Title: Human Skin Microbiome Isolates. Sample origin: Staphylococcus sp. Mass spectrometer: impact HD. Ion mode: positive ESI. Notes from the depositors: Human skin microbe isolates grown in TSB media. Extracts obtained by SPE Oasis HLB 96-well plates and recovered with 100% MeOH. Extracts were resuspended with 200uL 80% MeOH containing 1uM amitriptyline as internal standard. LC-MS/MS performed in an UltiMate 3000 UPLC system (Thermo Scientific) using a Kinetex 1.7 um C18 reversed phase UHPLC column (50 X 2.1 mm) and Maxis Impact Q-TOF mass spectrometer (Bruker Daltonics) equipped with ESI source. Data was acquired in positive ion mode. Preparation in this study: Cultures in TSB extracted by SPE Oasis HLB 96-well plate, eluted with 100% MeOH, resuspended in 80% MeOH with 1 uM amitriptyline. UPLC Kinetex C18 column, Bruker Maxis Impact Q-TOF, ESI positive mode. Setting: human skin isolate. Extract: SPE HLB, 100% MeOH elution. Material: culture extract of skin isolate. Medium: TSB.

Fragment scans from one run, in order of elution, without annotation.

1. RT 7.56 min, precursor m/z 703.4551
<peaks>
194.984;37.9
196.980;2.6
355.061;4.5
371.094;2.8
509.455;8.0
700.422;3.5
701.408;5.0
701.445;4.7
701.577;4.0
703.457;100.0
</peaks>

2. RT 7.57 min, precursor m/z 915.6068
<peaks>
299.253;2.1
645.345;9.4
673.376;5.6
855.206;2.4
856.200;1.9
915.608;100.0
</peaks>

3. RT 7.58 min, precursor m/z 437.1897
<peaks>
229.138;9.3
267.101;9.1
326.202;6.1
435.218;7.1
435.264;7.6
437.187;100.0
</peaks>

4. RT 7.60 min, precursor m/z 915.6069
<peaks>
84.996;1.4
194.989;1.3
299.248;2.0
328.282;1.2
645.345;8.4
646.357;2.0
673.371;2.4
674.380;1.7
855.212;1.9
856.212;2.2
857.210;1.3
915.606;100.0
</peaks>

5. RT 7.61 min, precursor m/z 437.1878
<peaks>
229.134;8.5
267.099;6.1
268.095;4.6
326.192;5.4
435.215;4.7
437.191;100.0
</peaks>

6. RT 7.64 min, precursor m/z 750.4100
<peaks>
709.381;100.0
710.387;48.6
711.382;45.4
712.384;19.4
713.390;4.2
</peaks>

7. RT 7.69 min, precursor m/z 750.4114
<peaks>
709.383;100.0
710.384;49.0
711.384;54.0
712.387;21.4
713.392;5.0
</peaks>

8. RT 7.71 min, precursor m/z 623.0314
<peaks>
269.924;5.5
289.930;4.9
290.916;4.2
331.943;11.8
351.951;8.8
393.964;22.7
413.970;10.1
415.968;12.3
455.982;16.7
457.980;5.9
475.988;19.5
477.985;34.6
540.004;100.0
541.008;8.7
558.015;30.5
623.032;94.4
</peaks>

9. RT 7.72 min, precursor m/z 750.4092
<peaks>
709.382;100.0
710.386;52.7
711.381;49.0
712.386;21.6
</peaks>

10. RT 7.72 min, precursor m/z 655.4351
<peaks>
255.119;3.9
267.108;2.7
273.131;3.0
445.262;20.3
446.275;5.9
460.291;67.2
461.297;29.2
462.294;4.2
653.277;4.0
653.363;3.3
655.435;100.0
</peaks>

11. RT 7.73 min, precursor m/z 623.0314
<peaks>
287.936;5.1
289.930;7.7
290.916;5.4
291.926;5.5
329.947;4.9
331.944;12.1
351.952;8.6
353.945;5.6
373.957;5.6
393.963;22.1
413.972;13.8
415.967;15.9
455.981;22.9
457.979;8.9
475.990;25.1
477.987;37.5
540.004;100.0
541.008;12.3
558.015;34.6
623.031;98.0
</peaks>

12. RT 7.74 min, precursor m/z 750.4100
<peaks>
709.383;100.0
710.385;55.0
711.384;58.1
712.386;17.1
713.398;5.1
</peaks>

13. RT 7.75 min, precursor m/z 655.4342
<peaks>
445.268;24.5
446.270;6.9
460.291;83.2
461.294;20.3
462.297;4.2
478.301;3.5
655.434;100.0
</peaks>

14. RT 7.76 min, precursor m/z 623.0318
<peaks>
269.923;4.5
289.931;8.5
290.915;4.8
331.943;12.3
333.940;5.2
351.950;7.2
353.947;4.5
373.956;5.2
393.963;25.4
395.959;4.3
413.969;12.8
415.966;15.7
455.984;18.7
457.980;7.3
475.988;22.5
477.985;38.2
540.004;100.0
541.005;7.9
558.015;33.3
623.032;88.6
</peaks>

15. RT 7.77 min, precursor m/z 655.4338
<peaks>
445.267;22.6
446.272;8.5
460.291;89.5
461.293;21.5
462.298;6.2
655.433;100.0
</peaks>

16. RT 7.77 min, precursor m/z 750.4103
<peaks>
709.384;100.0
710.386;53.7
711.382;59.4
712.386;15.6
</peaks>

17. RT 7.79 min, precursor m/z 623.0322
<peaks>
287.934;4.5
289.930;7.6
329.949;4.2
331.945;9.9
333.938;4.9
351.951;7.2
353.946;4.6
373.956;4.3
393.965;21.8
395.964;6.1
413.970;15.5
415.966;14.7
455.981;16.4
457.978;6.9
475.990;21.4
477.985;40.1
478.982;4.5
540.004;100.0
541.009;10.8
558.016;29.0
559.016;4.5
623.031;89.1
</peaks>

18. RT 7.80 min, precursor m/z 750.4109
<peaks>
709.381;100.0
710.386;59.4
711.382;54.6
712.383;24.6
713.392;4.4
</peaks>

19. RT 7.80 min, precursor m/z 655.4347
<peaks>
228.132;3.8
445.266;24.7
460.290;90.8
461.294;40.9
462.299;3.7
655.433;100.0
</peaks>

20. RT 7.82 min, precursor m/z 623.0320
<peaks>
125.965;4.6
269.921;6.1
289.929;7.4
291.926;4.6
329.949;5.3
331.944;11.4
333.939;4.6
351.952;11.0
353.944;5.0
373.956;4.4
393.964;22.6
413.969;15.8
415.966;13.3
455.984;24.1
457.980;6.8
475.988;21.3
477.987;36.8
478.984;4.5
540.004;100.0
541.008;12.1
558.015;34.9
623.032;98.7
</peaks>

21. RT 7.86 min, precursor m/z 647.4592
<peaks>
90.944;3.3
147.091;3.6
179.047;3.9
184.867;6.4
189.146;3.8
291.108;6.2
347.167;28.3
348.173;4.0
385.218;3.9
386.221;3.4
441.288;32.3
442.293;8.2
591.396;6.0
608.420;11.5
609.421;6.5
645.325;4.9
647.459;100.0
</peaks>

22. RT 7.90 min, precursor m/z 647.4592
<peaks>
90.947;3.7
147.092;13.8
184.870;3.9
189.144;5.0
291.098;17.1
329.159;2.7
347.170;15.5
348.172;6.9
385.220;4.8
386.227;3.9
403.231;3.6
404.236;3.0
441.286;24.2
442.292;7.3
591.401;4.3
608.418;8.2
609.420;5.2
647.460;100.0
</peaks>

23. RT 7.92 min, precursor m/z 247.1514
<peaks>
107.031;11.7
124.060;100.0
125.062;8.0
148.063;18.1
165.090;5.2
</peaks>

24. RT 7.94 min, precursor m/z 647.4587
<peaks>
109.070;2.8
147.095;4.3
158.942;3.3
189.144;3.7
196.977;2.7
291.103;14.8
292.106;2.7
347.167;13.8
348.170;7.2
380.237;2.5
385.220;6.1
403.228;2.6
437.183;3.2
441.288;19.2
442.288;8.0
591.392;4.3
608.415;5.2
609.422;3.5
644.420;2.7
645.318;2.8
647.459;100.0
</peaks>

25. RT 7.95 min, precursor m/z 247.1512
<peaks>
83.028;4.3
107.031;6.1
124.060;100.0
125.064;6.3
148.063;31.8
165.090;14.5
</peaks>

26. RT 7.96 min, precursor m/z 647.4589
<peaks>
147.093;10.0
189.146;4.0
196.973;3.9
291.101;7.7
292.101;4.9
347.168;27.5
348.170;4.6
403.229;6.7
441.285;20.1
442.287;3.9
608.420;6.8
609.416;4.4
645.509;4.7
647.460;100.0
</peaks>

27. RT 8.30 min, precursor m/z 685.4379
<peaks>
685.438;100.0
</peaks>

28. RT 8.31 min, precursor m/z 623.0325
<peaks>
245.921;4.7
290.915;3.9
331.943;11.8
333.940;5.7
351.952;6.2
373.957;5.5
393.963;18.2
413.969;12.7
415.972;12.9
455.984;23.6
457.980;7.9
475.990;18.3
477.984;33.2
540.003;91.6
541.008;5.0
558.012;30.7
559.018;4.6
623.031;100.0
</peaks>

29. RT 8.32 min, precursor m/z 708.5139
<peaks>
158.941;6.3
194.979;6.4
226.934;8.7
437.195;4.1
439.198;14.9
495.265;100.0
496.269;21.3
497.267;4.8
551.326;95.3
552.327;27.4
553.343;4.0
607.391;81.3
608.393;44.9
609.403;7.5
663.455;67.8
664.456;36.5
665.444;6.7
705.363;4.4
705.473;4.0
</peaks>

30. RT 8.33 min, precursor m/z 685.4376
<peaks>
685.438;100.0
</peaks>

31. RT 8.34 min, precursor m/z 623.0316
<peaks>
125.965;5.4
287.939;7.0
289.932;4.1
290.914;4.3
331.945;8.2
351.955;9.8
373.958;4.6
393.964;15.5
395.962;5.2
413.971;9.1
415.965;14.8
455.980;20.3
475.991;20.9
477.986;30.9
478.987;6.3
540.004;100.0
541.006;7.0
558.015;28.2
559.014;4.1
623.032;90.2
</peaks>

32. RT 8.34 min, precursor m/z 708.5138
<peaks>
158.940;5.4
226.934;7.1
439.198;20.1
495.265;78.3
496.265;32.2
497.271;4.7
535.233;4.5
551.326;98.1
552.330;43.3
553.330;7.1
607.388;100.0
608.392;32.0
609.390;4.8
663.455;84.6
664.459;38.5
665.460;8.2
705.460;4.5
</peaks>

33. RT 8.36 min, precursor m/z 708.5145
<peaks>
158.942;5.0
226.937;4.3
383.138;4.4
439.194;14.3
495.262;96.8
496.267;34.7
497.272;8.1
537.492;4.9
551.327;100.0
552.328;39.9
553.332;5.9
607.392;87.6
608.394;46.9
609.395;8.2
663.455;89.5
664.461;29.1
665.461;7.2
</peaks>

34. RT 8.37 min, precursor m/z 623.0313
<peaks>
267.926;4.1
289.934;5.0
329.946;5.2
331.945;10.8
333.935;4.6
351.951;7.0
373.955;6.0
393.964;19.3
395.958;4.1
413.970;10.7
415.968;13.0
455.984;21.5
457.975;4.5
475.988;23.1
477.984;37.3
540.003;100.0
541.005;8.6
558.016;23.9
623.030;87.0
</peaks>

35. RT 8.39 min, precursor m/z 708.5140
<peaks>
226.936;4.1
439.200;26.6
440.214;6.5
495.264;99.0
496.267;29.5
497.271;8.1
551.325;100.0
552.329;42.2
553.333;9.7
607.391;87.2
608.396;48.5
609.398;9.0
663.453;82.1
664.455;37.9
665.464;6.9
</peaks>

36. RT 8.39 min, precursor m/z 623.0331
<peaks>
289.932;5.8
290.909;4.8
291.926;4.9
331.944;14.8
333.938;5.4
351.953;10.2
353.945;6.1
373.954;5.1
393.964;19.1
413.968;14.8
415.966;13.7
455.982;19.2
457.975;4.8
475.990;16.8
477.984;29.8
540.003;93.7
541.006;9.7
558.016;34.1
559.018;5.0
623.031;100.0
</peaks>

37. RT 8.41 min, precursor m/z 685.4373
<peaks>
685.437;100.0
</peaks>

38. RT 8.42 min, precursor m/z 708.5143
<peaks>
439.202;20.5
440.199;5.7
495.263;96.5
496.267;31.5
497.270;6.9
551.329;100.0
552.330;44.4
553.334;7.3
607.391;90.6
608.396;42.4
609.397;11.1
663.455;75.9
664.461;36.4
665.460;10.2
706.483;6.0
</peaks>

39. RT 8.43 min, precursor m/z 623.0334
<peaks>
204.956;4.8
269.926;4.5
331.943;11.4
333.939;5.9
349.958;4.6
351.952;12.0
353.946;4.1
373.953;7.0
393.963;19.7
395.963;4.5
413.971;11.5
415.962;10.4
455.983;13.8
475.989;19.7
477.987;30.6
540.004;100.0
541.003;8.8
558.015;32.7
623.032;89.0
</peaks>

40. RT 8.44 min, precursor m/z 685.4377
<peaks>
685.437;100.0
</peaks>

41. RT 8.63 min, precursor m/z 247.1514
<peaks>
107.030;7.4
124.060;100.0
125.063;9.5
148.063;22.2
165.091;12.0
</peaks>

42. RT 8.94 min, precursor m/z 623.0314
<peaks>
158.941;4.7
216.906;4.7
226.934;7.1
287.937;5.6
289.933;7.0
290.917;5.4
291.926;4.6
329.947;8.5
331.941;13.2
349.955;6.1
351.952;5.2
353.946;5.3
391.965;7.4
393.965;15.4
395.960;5.3
413.974;14.2
414.949;4.2
415.966;14.9
416.945;4.1
455.984;16.2
457.977;9.6
475.989;22.7
477.985;39.5
540.005;98.0
541.012;10.4
558.018;30.5
560.008;4.2
623.033;100.0
</peaks>

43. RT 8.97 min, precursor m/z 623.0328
<peaks>
125.963;5.3
158.942;4.9
247.916;4.6
269.921;5.0
287.934;4.2
289.933;6.9
331.942;14.0
333.939;5.6
351.951;7.1
391.971;4.7
393.966;16.4
395.957;4.2
413.970;10.9
415.966;12.4
455.985;16.1
457.983;6.4
475.989;19.4
477.986;38.9
540.005;100.0
541.003;6.4
558.017;28.4
623.031;88.6
</peaks>

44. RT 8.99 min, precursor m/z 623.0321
<peaks>
158.940;4.8
204.955;4.8
226.932;4.1
289.934;9.7
291.927;4.8
309.943;4.2
331.947;11.6
333.936;5.6
351.952;9.2
391.968;5.9
393.964;19.0
413.969;14.5
414.962;4.2
415.966;9.6
455.982;17.3
457.987;6.2
475.989;17.6
477.985;38.9
478.970;4.9
540.005;100.0
541.010;9.7
558.014;30.1
620.705;5.6
623.030;85.0
</peaks>

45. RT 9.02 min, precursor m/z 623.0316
<peaks>
158.942;4.7
208.948;4.6
269.921;4.9
289.932;7.8
290.915;6.0
291.930;4.6
331.944;8.7
351.949;10.1
353.946;5.3
393.962;24.4
413.974;12.0
415.968;14.0
455.984;26.6
457.974;7.1
475.989;18.9
477.987;38.5
494.007;5.3
540.004;100.0
541.009;8.7
558.014;35.7
559.018;6.0
623.030;91.4
</peaks>

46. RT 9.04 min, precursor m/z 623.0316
<peaks>
90.946;4.3
216.908;5.0
226.932;5.5
287.937;5.5
289.932;5.2
291.927;4.4
311.940;4.7
329.943;5.6
331.943;11.6
349.950;5.9
351.952;10.5
353.949;5.6
373.958;5.2
393.963;32.2
395.962;5.6
413.973;17.7
415.963;11.8
455.985;14.7
475.992;19.0
477.985;32.7
540.003;100.0
541.009;12.5
558.016;27.1
623.033;95.9
</peaks>

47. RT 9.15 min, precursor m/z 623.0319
<peaks>
226.938;4.9
290.918;4.8
331.943;10.0
349.953;5.0
351.953;8.5
393.963;21.7
395.963;4.5
413.971;11.7
415.970;14.2
455.980;18.3
457.979;4.8
475.990;19.9
477.986;36.8
540.003;96.4
541.007;9.2
558.017;32.6
623.032;100.0
</peaks>

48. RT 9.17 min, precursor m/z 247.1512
<peaks>
83.028;4.5
107.030;7.9
124.060;100.0
125.063;5.3
148.063;28.0
165.091;11.1
</peaks>

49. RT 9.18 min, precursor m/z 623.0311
<peaks>
226.933;4.2
269.927;4.2
289.930;5.4
291.924;5.1
309.939;4.3
331.944;11.3
333.941;4.4
351.951;6.3
352.933;5.7
373.956;4.3
393.963;24.2
413.967;13.4
415.966;14.5
455.982;17.8
457.976;5.5
475.988;22.9
477.986;39.5
478.979;5.7
540.005;97.3
541.008;8.7
558.014;37.9
623.032;100.0
</peaks>

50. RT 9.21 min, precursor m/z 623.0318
<peaks>
226.935;7.3
287.936;6.6
289.932;5.0
291.926;5.5
329.946;4.4
331.944;14.3
332.932;4.4
333.938;5.9
351.949;9.2
353.944;5.6
393.965;19.6
413.971;15.3
415.968;12.2
455.984;19.2
457.981;7.7
475.989;19.0
477.985;39.4
478.986;4.7
540.003;100.0
541.004;10.0
558.014;31.2
623.032;95.3
</peaks>

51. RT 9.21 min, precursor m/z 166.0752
<peaks>
82.031;5.8
83.027;6.3
107.032;11.6
123.062;6.4
124.060;100.0
125.062;13.6
164.120;5.5
</peaks>
